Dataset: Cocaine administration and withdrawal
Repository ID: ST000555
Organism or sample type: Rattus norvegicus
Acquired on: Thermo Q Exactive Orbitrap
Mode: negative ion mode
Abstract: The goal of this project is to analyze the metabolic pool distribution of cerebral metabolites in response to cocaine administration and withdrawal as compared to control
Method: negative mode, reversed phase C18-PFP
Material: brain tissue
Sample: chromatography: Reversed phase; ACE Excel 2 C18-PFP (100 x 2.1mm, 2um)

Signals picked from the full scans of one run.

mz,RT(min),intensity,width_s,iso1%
835.6,5.69,1.1e5,6,47
346.4,5.71,8.4e4,46,-
478.4,5.72,1.6e6,2,24
957.1,5.72,1.3e5,2,18
561.8,5.72,9.5e4,3,24
958.1,5.72,5.6e4,3,41
979.4,5.72,5.5e4,2,36
831.6,5.72,5.0e4,22,-
583.9,5.72,4.5e4,3,38
543.8,5.72,4.1e4,3,23
297.3,5.73,3.4e5,2,22
618.0,5.73,7.9e4,2,41
604.1,5.74,8.1e4,3,40
695.4,5.74,4.4e4,2,46
648.7,5.76,6.1e4,48,-
564.5,5.76,4.5e4,4,35
580.1,5.76,1.1e5,2,42
594.0,5.76,8.8e4,3,34
459.4,5.76,4.3e4,5,35
389.2,5.77,4.6e5,3,26
283.3,5.77,2.9e5,3,22
301.3,5.77,1.6e5,3,24
406.9,5.77,7.3e4,2,28
315.3,5.77,6.0e4,3,28
375.0,5.77,6.0e4,2,10
418.6,5.77,5.9e4,2,-
874.6,5.78,4.2e4,7,-
394.9,5.81,1.6e5,3,17
351.0,5.81,1.0e5,4,18
277.3,5.81,4.4e5,3,16
365.2,5.81,1.7e5,3,21
259.2,5.81,1.1e5,2,15
350.7,5.82,9.4e4,3,-
861.7,5.82,4.0e4,2,-
888.4,5.84,4.6e4,9,-
786.4,5.85,1.1e5,7,-
902.3,5.85,4.4e4,13,-
356.8,5.87,6.3e4,3,18
311.4,5.87,1.2e6,2,23
787.5,5.87,5.8e4,7,-
400.8,5.87,4.0e4,4,-
253.2,5.89,3.8e5,3,16
370.8,5.89,1.3e5,3,16
326.9,5.89,1.0e5,2,22
556.1,5.92,6.4e4,3,23
415.2,5.92,9.2e4,3,27
570.1,5.92,4.6e4,3,28
480.3,5.93,3.4e5,2,39
367.4,5.95,4.4e4,6,-
377.0,5.96,1.8e5,2,23
660.7,5.96,9.3e4,31,-
317.2,5.96,7.3e4,2,22
391.2,5.97,5.2e5,2,26
303.3,5.97,4.7e5,2,22
285.3,5.97,3.9e5,2,23
420.8,5.97,1.4e5,3,26
659.6,5.97,9.0e4,9,-
409.0,5.97,8.3e4,3,35
965.2,5.97,8.9e4,3,50
876.4,5.97,8.7e4,22,-
582.1,6.00,1.8e5,2,38
596.0,6.00,1.5e5,3,31
279.3,6.00,7.0e5,2,20
861.6,6.00,4.8e4,5,-
396.8,6.01,2.7e5,3,19
352.8,6.01,2.3e5,3,28
395.7,6.01,7.0e4,2,-
889.3,6.01,6.0e4,18,-
657.5,6.01,4.5e4,4,-
979.3,6.02,6.6e4,3,-
807.5,6.05,4.7e4,5,63
325.4,6.05,4.9e4,2,28
417.2,6.06,1.3e5,3,26
446.5,6.06,5.3e4,17,-
329.4,6.06,5.1e4,3,-
403.1,6.06,4.6e4,3,-
799.7,6.09,4.1e4,5,-
445.4,6.10,1.3e5,42,-
536.6,6.10,1.9e5,12,37
888.4,6.10,5.6e4,21,-
409.4,6.13,1.7e5,4,37
717.6,6.13,6.9e4,13,44
901.3,6.13,6.1e4,17,-
715.8,6.13,4.2e4,5,-
915.3,6.13,3.8e4,16,-
800.1,6.13,5.6e4,12,48
716.5,6.15,1.1e5,13,-
925.2,6.15,1.0e5,4,40
305.3,6.16,6.0e4,3,29
810.6,6.17,8.0e4,13,-
687.6,6.19,4.4e4,9,-
864.3,6.19,4.3e4,7,-
862.4,6.19,8.1e4,17,82
811.6,6.19,4.1e4,18,-
821.6,6.20,4.0e4,4,-
875.4,6.21,9.7e4,20,-
281.3,6.22,1.3e5,3,21
398.9,6.22,5.1e4,2,20
861.7,6.22,5.0e4,2,-
400.9,6.26,4.6e4,4,9
